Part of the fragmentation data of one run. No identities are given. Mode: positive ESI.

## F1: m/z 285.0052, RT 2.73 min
{64.995, 5%}; {80.009, 3%}; {92.011, 53%}; {108.009, 100%}; {109.013, 5%}; {110.025, 6%}; {129.985, 10%}; {131.982, 3%}; {155.983, 64%}; {156.986, 4%}

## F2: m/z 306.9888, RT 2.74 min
{108.009, 3%}; {110.037, 4%}; {182.036, 12%}; {210.033, 34%}; {210.069, 23%}; {211.035, 5%}; {238.066, 100%}; {239.070, 12%}; {282.060, 57%}; {283.064, 6%}

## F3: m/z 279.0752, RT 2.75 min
{91.015, 12%}; {92.011, 19%}; {98.939, 45%}; {108.009, 100%}; {116.952, 24%}; {124.055, 89%}; {155.983, 42%}; {186.007, 13%}; {204.020, 54%}; {213.091, 20%}

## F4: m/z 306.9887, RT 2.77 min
{108.010, 8%}; {129.985, 5%}; {182.035, 18%}; {210.033, 39%}; {210.070, 27%}; {211.037, 4%}; {238.067, 100%}; {239.071, 12%}; {282.060, 50%}; {283.066, 8%}

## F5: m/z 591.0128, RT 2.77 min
{155.983, 23%}; {285.005, 10%}; {287.004, 5%}; {306.989, 100%}; {307.992, 14%}; {308.986, 36%}; {325.000, 5%}; {358.978, 10%}; {376.990, 14%}; {378.986, 5%}

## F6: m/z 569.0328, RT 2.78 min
{92.012, 3%}; {108.009, 12%}; {129.985, 2%}; {155.983, 100%}; {156.986, 8%}; {157.980, 4%}; {285.005, 55%}; {286.008, 8%}; {287.002, 19%}; {288.005, 2%}

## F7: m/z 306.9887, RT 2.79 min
{92.011, 4%}; {98.939, 5%}; {108.009, 6%}; {110.038, 9%}; {182.036, 24%}; {210.033, 40%}; {210.068, 30%}; {238.067, 100%}; {239.072, 10%}; {282.061, 70%}

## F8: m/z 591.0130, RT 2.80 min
{155.983, 21%}; {285.005, 11%}; {287.002, 4%}; {306.989, 100%}; {307.991, 14%}; {308.986, 36%}; {340.968, 5%}; {358.977, 10%}; {376.990, 13%}; {378.987, 5%}

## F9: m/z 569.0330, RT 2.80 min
{92.011, 3%}; {108.009, 11%}; {129.985, 2%}; {155.983, 100%}; {156.986, 8%}; {157.980, 4%}; {285.005, 57%}; {286.008, 8%}; {287.002, 20%}; {288.005, 2%}

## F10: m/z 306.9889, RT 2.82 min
{98.938, 4%}; {108.009, 9%}; {110.035, 4%}; {182.035, 18%}; {210.034, 46%}; {210.069, 28%}; {238.067, 100%}; {239.072, 9%}; {282.061, 53%}; {283.064, 10%}

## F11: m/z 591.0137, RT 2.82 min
{155.983, 23%}; {285.005, 9%}; {287.003, 4%}; {306.989, 100%}; {307.991, 15%}; {308.986, 36%}; {325.001, 4%}; {358.980, 9%}; {376.991, 12%}; {378.987, 5%}

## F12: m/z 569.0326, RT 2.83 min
{92.011, 3%}; {108.009, 12%}; {129.985, 2%}; {155.983, 100%}; {156.986, 8%}; {157.980, 4%}; {285.005, 52%}; {286.008, 7%}; {287.002, 20%}; {288.005, 2%}

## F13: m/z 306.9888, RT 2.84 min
{98.938, 9%}; {108.008, 6%}; {110.037, 6%}; {182.034, 18%}; {210.033, 30%}; {210.069, 23%}; {211.036, 8%}; {238.066, 100%}; {239.071, 15%}; {282.061, 51%}

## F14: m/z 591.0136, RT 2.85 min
{155.984, 19%}; {285.005, 11%}; {306.988, 100%}; {307.986, 14%}; {308.986, 33%}; {322.957, 7%}; {324.999, 7%}; {358.981, 11%}; {376.990, 17%}; {378.991, 6%}

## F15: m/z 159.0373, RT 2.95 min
{71.909, 11%}; {98.938, 100%}; {109.044, 6%}; {115.020, 5%}; {116.953, 43%}; {117.023, 4%}; {134.966, 17%}; {152.978, 9%}

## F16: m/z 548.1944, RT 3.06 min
{110.038, 5%}; {120.048, 7%}; {129.069, 15%}; {195.062, 7%}; {238.067, 71%}; {239.071, 11%}; {270.096, 100%}; {271.100, 33%}; {516.164, 8%}; {548.194, 39%}

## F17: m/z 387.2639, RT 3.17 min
{72.038, 1%}; {178.095, 25%}; {179.098, 2%}; {196.108, 3%}; {205.108, 100%}; {206.111, 12%}; {223.121, 2%}; {230.086, 2%}; {248.098, 1%}

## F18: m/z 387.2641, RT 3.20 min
{110.036, 1%}; {178.095, 23%}; {179.098, 3%}; {196.107, 3%}; {205.108, 100%}; {206.112, 11%}; {207.113, 1%}; {223.120, 2%}; {385.134, 1%}

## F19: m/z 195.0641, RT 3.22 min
{70.023, 2%}; {83.021, 7%}; {109.005, 3%}; {110.036, 28%}; {123.010, 16%}; {138.035, 100%}; {139.037, 3%}; {150.939, 2%}; {154.044, 4%}; {195.063, 26%}

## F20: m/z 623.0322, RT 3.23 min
{331.942, 13%}; {393.962, 22%}; {413.969, 14%}; {415.965, 13%}; {455.981, 22%}; {475.989, 24%}; {477.984, 38%}; {540.003, 100%}; {558.014, 31%}; {623.031, 83%}

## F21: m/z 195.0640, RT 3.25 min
{83.021, 7%}; {98.023, 3%}; {109.004, 4%}; {110.036, 28%}; {123.009, 15%}; {132.927, 3%}; {138.035, 100%}; {139.038, 5%}; {154.044, 4%}; {195.064, 29%}

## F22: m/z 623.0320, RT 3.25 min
{331.941, 14%}; {393.962, 24%}; {413.969, 16%}; {415.965, 15%}; {455.982, 20%}; {475.988, 21%}; {477.983, 38%}; {540.003, 100%}; {558.014, 33%}; {623.032, 80%}

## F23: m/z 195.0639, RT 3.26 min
{70.022, 2%}; {83.021, 6%}; {109.004, 6%}; {110.036, 26%}; {123.010, 15%}; {132.928, 3%}; {138.035, 100%}; {139.039, 5%}; {154.045, 2%}; {195.064, 26%}

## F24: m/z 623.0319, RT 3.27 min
{331.943, 13%}; {393.962, 25%}; {413.970, 16%}; {415.964, 15%}; {455.981, 21%}; {475.989, 26%}; {477.984, 43%}; {540.003, 100%}; {558.014, 34%}; {623.031, 86%}

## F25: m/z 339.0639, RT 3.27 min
{110.037, 16%}; {120.011, 27%}; {126.034, 17%}; {136.008, 16%}; {154.032, 100%}; {155.040, 66%}; {156.049, 59%}; {183.980, 22%}; {273.081, 22%}; {339.063, 35%}

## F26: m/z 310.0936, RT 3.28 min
{92.011, 14%}; {108.009, 34%}; {154.032, 11%}; {155.983, 30%}; {156.049, 100%}; {157.052, 9%}; {173.032, 9%}; {238.067, 22%}; {245.084, 11%}; {282.061, 11%}

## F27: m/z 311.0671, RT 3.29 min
{92.011, 15%}; {108.009, 39%}; {154.033, 12%}; {155.040, 7%}; {155.983, 37%}; {156.048, 100%}; {173.032, 11%}; {218.002, 8%}; {245.084, 13%}; {311.067, 15%}

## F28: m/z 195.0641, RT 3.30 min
{83.020, 7%}; {98.023, 3%}; {109.004, 4%}; {110.036, 27%}; {123.010, 17%}; {138.035, 100%}; {139.037, 3%}; {150.941, 3%}; {154.045, 5%}; {195.064, 27%}

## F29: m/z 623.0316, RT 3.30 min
{155.983, 10%}; {156.048, 11%}; {218.002, 3%}; {245.085, 4%}; {311.067, 100%}; {312.070, 14%}; {313.065, 4%}; {477.985, 3%}; {540.003, 9%}; {623.031, 7%}

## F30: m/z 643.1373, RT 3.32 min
{155.983, 2%}; {156.049, 3%}; {311.067, 13%}; {312.070, 2%}; {333.051, 100%}; {334.053, 18%}; {335.049, 6%}; {349.017, 2%}; {367.029, 2%}; {385.040, 9%}

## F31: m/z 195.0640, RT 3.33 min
{83.021, 6%}; {109.004, 3%}; {110.036, 21%}; {123.010, 13%}; {124.079, 2%}; {138.035, 100%}; {139.039, 5%}; {150.941, 3%}; {154.044, 3%}; {195.064, 25%}

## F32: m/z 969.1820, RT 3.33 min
{311.066, 16%}; {333.049, 14%}; {355.034, 70%}; {356.037, 4%}; {385.040, 22%}; {387.039, 3%}; {659.102, 100%}; {660.104, 28%}; {661.098, 15%}; {681.086, 5%}

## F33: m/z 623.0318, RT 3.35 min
{155.983, 11%}; {156.049, 13%}; {311.067, 100%}; {312.070, 16%}; {393.962, 7%}; {475.989, 7%}; {477.984, 13%}; {540.003, 32%}; {558.014, 10%}; {623.031, 25%}

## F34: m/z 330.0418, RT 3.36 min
{92.011, 17%}; {108.008, 20%}; {110.036, 34%}; {120.048, 17%}; {129.071, 13%}; {155.983, 78%}; {156.050, 100%}; {245.084, 16%}; {248.039, 19%}; {311.067, 73%}

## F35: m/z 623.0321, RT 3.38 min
{331.942, 13%}; {393.962, 22%}; {413.969, 15%}; {415.964, 13%}; {455.982, 18%}; {475.989, 23%}; {477.984, 37%}; {540.004, 100%}; {558.015, 33%}; {623.032, 78%}

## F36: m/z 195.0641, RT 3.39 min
{70.022, 2%}; {83.020, 8%}; {109.004, 6%}; {110.036, 24%}; {111.021, 2%}; {123.010, 16%}; {138.035, 100%}; {139.038, 5%}; {154.045, 3%}; {195.063, 29%}

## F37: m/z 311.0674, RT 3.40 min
{92.011, 15%}; {108.009, 46%}; {154.032, 12%}; {155.041, 9%}; {155.983, 34%}; {156.048, 100%}; {173.032, 13%}; {238.066, 16%}; {245.083, 11%}; {311.065, 8%}

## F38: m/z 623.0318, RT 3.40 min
{331.942, 12%}; {393.962, 23%}; {413.969, 13%}; {415.965, 14%}; {455.982, 19%}; {475.988, 21%}; {477.984, 40%}; {540.003, 100%}; {558.014, 32%}; {623.032, 82%}

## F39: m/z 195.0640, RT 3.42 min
{70.022, 2%}; {83.021, 7%}; {98.022, 2%}; {109.004, 5%}; {110.036, 29%}; {123.010, 17%}; {138.035, 100%}; {139.038, 5%}; {154.044, 3%}; {195.064, 23%}

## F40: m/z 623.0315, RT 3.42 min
{331.941, 14%}; {393.962, 25%}; {413.971, 16%}; {415.964, 15%}; {455.982, 20%}; {475.988, 22%}; {477.984, 40%}; {540.003, 100%}; {558.014, 33%}; {623.031, 80%}

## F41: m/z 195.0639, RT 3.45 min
{70.023, 2%}; {83.020, 10%}; {98.023, 2%}; {109.005, 4%}; {110.036, 26%}; {123.010, 15%}; {138.035, 100%}; {139.037, 4%}; {154.045, 3%}; {195.064, 25%}

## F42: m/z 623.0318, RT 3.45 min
{331.942, 13%}; {393.962, 24%}; {413.969, 14%}; {415.965, 13%}; {455.982, 21%}; {475.989, 24%}; {477.984, 38%}; {540.003, 100%}; {558.015, 33%}; {623.031, 79%}

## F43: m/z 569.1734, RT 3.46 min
{195.066, 12%}; {204.021, 19%}; {279.076, 24%}; {291.076, 100%}; {292.078, 15%}; {318.163, 11%}; {334.154, 12%}; {382.123, 15%}; {398.119, 67%}; {399.123, 19%}

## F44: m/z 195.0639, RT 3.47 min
{83.020, 9%}; {109.004, 5%}; {110.036, 29%}; {123.009, 18%}; {132.927, 2%}; {138.035, 100%}; {139.039, 4%}; {150.940, 2%}; {154.046, 4%}; {195.064, 29%}

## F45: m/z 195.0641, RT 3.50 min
{83.021, 9%}; {98.023, 3%}; {109.005, 5%}; {110.036, 28%}; {123.010, 16%}; {132.926, 2%}; {138.035, 100%}; {139.038, 4%}; {154.044, 3%}; {195.064, 25%}

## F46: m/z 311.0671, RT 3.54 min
{98.938, 43%}; {108.008, 31%}; {110.036, 28%}; {155.051, 19%}; {155.981, 26%}; {156.048, 100%}; {210.036, 31%}; {210.069, 25%}; {238.067, 74%}; {282.061, 34%}

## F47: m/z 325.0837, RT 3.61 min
{92.012, 26%}; {98.937, 14%}; {108.009, 65%}; {109.013, 14%}; {110.037, 17%}; {142.031, 100%}; {155.983, 86%}; {170.067, 26%}; {231.066, 23%}; {325.085, 18%}

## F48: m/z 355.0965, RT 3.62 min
{168.050, 27%}; {186.042, 35%}; {187.048, 19%}; {200.059, 26%}; {229.051, 26%}; {243.069, 82%}; {244.076, 59%}; {257.085, 42%}; {259.102, 94%}; {305.056, 100%}

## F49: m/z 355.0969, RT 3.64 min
{98.939, 28%}; {110.037, 25%}; {168.050, 27%}; {186.042, 31%}; {200.059, 37%}; {243.069, 69%}; {244.077, 42%}; {257.084, 43%}; {259.101, 73%}; {305.056, 100%}

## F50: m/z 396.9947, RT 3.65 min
{98.940, 15%}; {110.036, 22%}; {129.070, 15%}; {169.036, 18%}; {204.010, 100%}; {205.013, 16%}; {206.008, 28%}; {220.005, 77%}; {221.010, 14%}; {222.002, 22%}

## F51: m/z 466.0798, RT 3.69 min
{108.009, 20%}; {154.033, 36%}; {155.040, 60%}; {155.984, 100%}; {156.049, 74%}; {243.070, 25%}; {246.091, 15%}; {310.058, 49%}; {311.060, 22%}; {466.080, 43%}

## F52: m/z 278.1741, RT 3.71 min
{91.016, 31%}; {105.034, 47%}; {117.036, 54%}; {155.057, 39%}; {179.060, 36%}; {191.061, 100%}; {205.078, 57%}; {218.088, 70%}; {233.112, 88%}; {278.174, 42%}

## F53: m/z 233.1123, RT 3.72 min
{91.015, 40%}; {117.036, 33%}; {178.051, 35%}; {191.061, 78%}; {203.063, 94%}; {204.070, 62%}; {205.078, 42%}; {217.080, 45%}; {218.087, 100%}; {233.113, 48%}

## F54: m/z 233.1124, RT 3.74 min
{91.016, 37%}; {117.036, 32%}; {178.052, 38%}; {191.061, 84%}; {203.063, 100%}; {204.070, 63%}; {205.078, 51%}; {217.080, 47%}; {218.087, 96%}; {233.113, 47%}

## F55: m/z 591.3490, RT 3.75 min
{91.016, 2%}; {105.033, 3%}; {117.036, 4%}; {155.058, 2%}; {191.062, 3%}; {233.113, 22%}; {234.117, 4%}; {278.174, 100%}; {279.178, 25%}; {280.181, 3%}

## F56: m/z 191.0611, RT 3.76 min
{115.020, 3%}; {123.010, 1%}; {138.035, 6%}; {152.034, 3%}; {165.043, 38%}; {166.047, 3%}; {176.036, 2%}; {178.051, 6%}; {189.046, 61%}; {191.061, 100%}

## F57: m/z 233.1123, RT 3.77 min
{91.016, 35%}; {117.036, 27%}; {178.052, 34%}; {191.061, 72%}; {203.062, 90%}; {204.070, 59%}; {205.078, 48%}; {217.080, 42%}; {218.087, 100%}; {233.112, 46%}

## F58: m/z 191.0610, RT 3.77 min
{110.036, 3%}; {115.021, 3%}; {138.036, 6%}; {152.033, 5%}; {165.043, 41%}; {166.047, 3%}; {176.036, 2%}; {178.052, 7%}; {189.045, 71%}; {191.061, 100%}

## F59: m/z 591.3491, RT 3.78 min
{91.016, 2%}; {105.034, 3%}; {117.036, 4%}; {155.057, 2%}; {191.061, 3%}; {233.112, 19%}; {234.117, 5%}; {278.174, 100%}; {279.178, 25%}; {280.180, 2%}

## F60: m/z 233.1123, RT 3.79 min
{91.016, 43%}; {117.036, 30%}; {178.052, 39%}; {191.061, 74%}; {203.062, 100%}; {204.070, 65%}; {205.077, 51%}; {217.080, 49%}; {218.087, 88%}; {233.112, 49%}

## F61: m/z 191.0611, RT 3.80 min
{110.036, 3%}; {115.020, 2%}; {138.035, 7%}; {152.033, 3%}; {165.043, 44%}; {166.046, 4%}; {176.037, 2%}; {178.052, 8%}; {189.046, 61%}; {191.061, 100%}

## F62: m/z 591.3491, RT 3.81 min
{91.015, 2%}; {105.034, 3%}; {117.036, 3%}; {155.056, 2%}; {191.061, 3%}; {233.112, 19%}; {234.116, 4%}; {278.174, 100%}; {279.178, 24%}; {280.180, 2%}

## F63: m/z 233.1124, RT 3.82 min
{91.016, 45%}; {117.036, 29%}; {178.052, 35%}; {191.061, 72%}; {203.062, 100%}; {204.070, 71%}; {205.078, 46%}; {217.079, 51%}; {218.087, 91%}; {233.112, 47%}

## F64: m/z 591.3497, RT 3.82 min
{91.016, 2%}; {105.035, 3%}; {117.036, 4%}; {155.057, 2%}; {191.062, 3%}; {233.112, 20%}; {234.116, 5%}; {278.175, 100%}; {279.177, 26%}; {280.182, 2%}

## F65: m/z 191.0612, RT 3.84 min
{110.036, 4%}; {115.020, 2%}; {123.011, 3%}; {138.035, 11%}; {152.033, 2%}; {165.043, 38%}; {166.046, 3%}; {178.052, 9%}; {189.046, 65%}; {191.061, 100%}

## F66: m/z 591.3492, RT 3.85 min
{91.016, 3%}; {105.034, 4%}; {117.036, 4%}; {155.057, 2%}; {191.062, 4%}; {233.113, 21%}; {234.117, 5%}; {278.174, 100%}; {279.178, 26%}; {280.182, 2%}

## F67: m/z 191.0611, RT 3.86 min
{110.037, 7%}; {115.018, 2%}; {123.009, 3%}; {138.036, 10%}; {152.034, 2%}; {165.042, 45%}; {166.046, 4%}; {178.051, 7%}; {189.046, 69%}; {191.061, 100%}

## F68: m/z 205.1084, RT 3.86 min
{127.023, 4%}; {128.029, 7%}; {155.034, 5%}; {165.043, 6%}; {178.053, 19%}; {189.046, 16%}; {190.053, 29%}; {191.058, 8%}; {202.055, 85%}; {203.062, 100%}

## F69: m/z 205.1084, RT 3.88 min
{103.017, 5%}; {128.028, 5%}; {155.034, 8%}; {165.043, 12%}; {178.051, 11%}; {189.045, 24%}; {190.053, 36%}; {191.059, 8%}; {202.054, 83%}; {203.061, 100%}

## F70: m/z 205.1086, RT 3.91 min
{102.932, 8%}; {103.018, 6%}; {127.021, 7%}; {165.042, 14%}; {178.051, 5%}; {189.043, 11%}; {190.053, 18%}; {195.066, 8%}; {202.054, 69%}; {203.061, 100%}

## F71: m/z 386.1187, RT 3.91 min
{84.042, 15%}; {110.036, 8%}; {120.049, 8%}; {166.994, 7%}; {229.089, 100%}; {230.095, 49%}; {231.103, 46%}; {246.120, 6%}; {319.105, 6%}; {386.120, 28%}

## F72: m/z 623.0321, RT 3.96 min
{331.942, 14%}; {393.961, 26%}; {413.969, 16%}; {415.965, 14%}; {455.981, 22%}; {475.988, 26%}; {477.984, 40%}; {540.003, 100%}; {558.015, 33%}; {623.031, 80%}

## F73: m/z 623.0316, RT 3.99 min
{331.941, 13%}; {393.962, 23%}; {413.970, 16%}; {415.965, 14%}; {455.981, 22%}; {475.989, 23%}; {477.985, 42%}; {540.003, 100%}; {558.013, 31%}; {623.032, 85%}

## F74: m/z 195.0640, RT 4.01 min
{69.003, 2%}; {83.020, 7%}; {98.023, 2%}; {109.005, 5%}; {110.036, 26%}; {123.010, 13%}; {138.035, 100%}; {139.038, 4%}; {154.045, 3%}; {195.064, 28%}

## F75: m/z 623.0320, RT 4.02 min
{331.941, 13%}; {393.961, 23%}; {413.969, 13%}; {415.964, 14%}; {455.982, 21%}; {475.989, 23%}; {477.984, 41%}; {540.004, 100%}; {558.015, 34%}; {623.031, 89%}

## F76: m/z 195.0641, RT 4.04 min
{69.001, 2%}; {83.021, 7%}; {98.023, 2%}; {109.005, 5%}; {110.036, 29%}; {111.021, 2%}; {123.010, 17%}; {138.035, 100%}; {139.039, 5%}; {195.064, 25%}

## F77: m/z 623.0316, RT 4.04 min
{331.942, 12%}; {393.962, 24%}; {413.969, 15%}; {415.965, 12%}; {455.981, 21%}; {475.989, 23%}; {477.983, 37%}; {540.003, 100%}; {558.014, 34%}; {623.031, 79%}

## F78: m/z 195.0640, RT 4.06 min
{70.022, 2%}; {83.021, 8%}; {98.023, 2%}; {109.004, 7%}; {110.036, 26%}; {123.010, 17%}; {138.036, 100%}; {139.038, 5%}; {154.044, 3%}; {195.064, 24%}

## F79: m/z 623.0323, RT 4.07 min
{331.942, 14%}; {393.962, 24%}; {413.969, 16%}; {415.964, 14%}; {455.982, 21%}; {475.989, 24%}; {477.985, 37%}; {540.003, 100%}; {558.015, 32%}; {623.032, 82%}

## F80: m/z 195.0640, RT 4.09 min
{69.002, 2%}; {83.020, 9%}; {98.023, 2%}; {109.004, 5%}; {110.036, 26%}; {123.010, 17%}; {138.035, 100%}; {139.039, 3%}; {154.044, 2%}; {195.063, 24%}

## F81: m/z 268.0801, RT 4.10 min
{98.938, 4%}; {110.036, 4%}; {155.981, 5%}; {184.087, 87%}; {185.090, 10%}; {196.088, 7%}; {212.086, 58%}; {213.090, 7%}; {214.101, 5%}; {268.078, 100%}

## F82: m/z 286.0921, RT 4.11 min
{110.036, 2%}; {184.088, 18%}; {185.091, 2%}; {212.085, 30%}; {213.089, 3%}; {240.085, 2%}; {268.080, 100%}; {269.083, 19%}; {270.087, 2%}; {286.093, 6%}

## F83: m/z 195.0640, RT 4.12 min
{83.020, 8%}; {109.004, 6%}; {110.036, 24%}; {123.010, 19%}; {138.035, 100%}; {139.038, 5%}; {150.940, 2%}; {154.045, 2%}; {184.088, 4%}; {195.064, 30%}

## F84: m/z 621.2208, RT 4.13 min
{322.092, 100%}; {323.095, 21%}; {324.098, 3%}; {328.089, 1%}; {477.985, 1%}; {540.003, 4%}; {558.014, 1%}

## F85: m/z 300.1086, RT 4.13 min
{184.087, 10%}; {185.091, 2%}; {212.085, 17%}; {213.088, 3%}; {240.083, 1%}; {268.080, 100%}; {269.083, 15%}; {270.086, 2%}; {286.092, 6%}

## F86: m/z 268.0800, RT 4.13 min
{156.052, 4%}; {168.053, 2%}; {183.079, 1%}; {184.087, 100%}; {185.091, 15%}; {196.089, 3%}; {212.085, 65%}; {213.088, 9%}; {240.083, 2%}; {268.080, 98%}

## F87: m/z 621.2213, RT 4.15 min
{322.092, 100%}; {323.096, 21%}; {324.098, 3%}; {393.962, 1%}; {455.982, 1%}; {475.988, 1%}; {477.984, 2%}; {540.003, 6%}; {558.014, 2%}

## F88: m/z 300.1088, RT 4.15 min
{184.087, 11%}; {185.090, 2%}; {212.085, 18%}; {213.088, 3%}; {240.083, 1%}; {268.080, 100%}; {269.083, 15%}; {270.086, 2%}; {286.092, 6%}

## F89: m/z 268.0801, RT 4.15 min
{156.052, 5%}; {182.073, 1%}; {183.076, 1%}; {184.087, 97%}; {185.090, 13%}; {196.088, 3%}; {212.085, 69%}; {213.089, 8%}; {240.083, 2%}; {268.080, 100%}

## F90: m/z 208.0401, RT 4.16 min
{70.022, 43%}; {70.938, 28%}; {86.058, 19%}; {98.023, 38%}; {114.056, 31%}; {138.098, 42%}; {154.047, 31%}; {183.124, 34%}; {184.088, 100%}; {197.032, 21%}

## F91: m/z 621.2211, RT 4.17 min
{322.092, 100%}; {323.095, 21%}; {324.098, 3%}; {393.962, 2%}; {413.969, 1%}; {455.981, 2%}; {475.988, 2%}; {477.984, 4%}; {540.003, 10%}; {558.015, 3%}

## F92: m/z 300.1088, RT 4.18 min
{184.087, 11%}; {185.091, 2%}; {212.085, 17%}; {213.089, 3%}; {240.082, 1%}; {268.080, 100%}; {269.084, 15%}; {270.086, 2%}; {286.092, 6%}

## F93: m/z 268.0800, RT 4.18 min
{156.053, 4%}; {168.055, 2%}; {182.071, 2%}; {184.087, 100%}; {185.091, 11%}; {196.089, 2%}; {212.085, 65%}; {213.088, 9%}; {240.083, 2%}; {268.079, 90%}

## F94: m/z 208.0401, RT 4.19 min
{70.023, 23%}; {70.938, 17%}; {86.057, 13%}; {98.023, 33%}; {114.058, 28%}; {138.097, 37%}; {154.044, 29%}; {183.126, 27%}; {184.088, 100%}; {185.091, 14%}

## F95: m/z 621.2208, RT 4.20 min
{322.092, 100%}; {323.096, 21%}; {324.098, 3%}; {393.962, 4%}; {415.965, 3%}; {455.982, 4%}; {475.991, 5%}; {477.985, 8%}; {540.003, 22%}; {558.015, 7%}

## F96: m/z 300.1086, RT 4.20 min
{184.087, 11%}; {185.090, 2%}; {212.086, 19%}; {213.088, 3%}; {240.082, 1%}; {268.080, 100%}; {269.084, 15%}; {270.087, 2%}; {286.092, 6%}

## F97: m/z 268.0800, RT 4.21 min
{110.035, 3%}; {121.070, 3%}; {156.051, 2%}; {184.087, 100%}; {185.092, 12%}; {211.122, 2%}; {212.085, 58%}; {213.090, 7%}; {240.083, 3%}; {268.080, 93%}

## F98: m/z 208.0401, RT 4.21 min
{70.023, 53%}; {70.938, 17%}; {86.058, 44%}; {98.023, 55%}; {114.057, 39%}; {138.097, 100%}; {154.045, 58%}; {164.003, 12%}; {183.123, 31%}; {184.088, 37%}

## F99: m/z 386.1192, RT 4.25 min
{106.029, 5%}; {108.009, 8%}; {155.983, 7%}; {157.021, 7%}; {215.071, 10%}; {229.088, 100%}; {230.095, 38%}; {231.103, 39%}; {232.106, 5%}; {386.119, 32%}

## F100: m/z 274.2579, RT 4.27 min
{105.034, 61%}; {117.036, 69%}; {155.058, 52%}; {191.061, 100%}; {203.063, 64%}; {204.072, 48%}; {205.078, 65%}; {218.088, 87%}; {233.111, 64%}; {274.257, 87%}

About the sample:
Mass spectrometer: impact HD
Preparation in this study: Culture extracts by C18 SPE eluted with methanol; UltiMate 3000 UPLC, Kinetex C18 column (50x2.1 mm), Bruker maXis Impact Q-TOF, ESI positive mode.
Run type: pooled QC
Data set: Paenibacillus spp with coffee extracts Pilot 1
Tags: Paenibacillus, Coffee
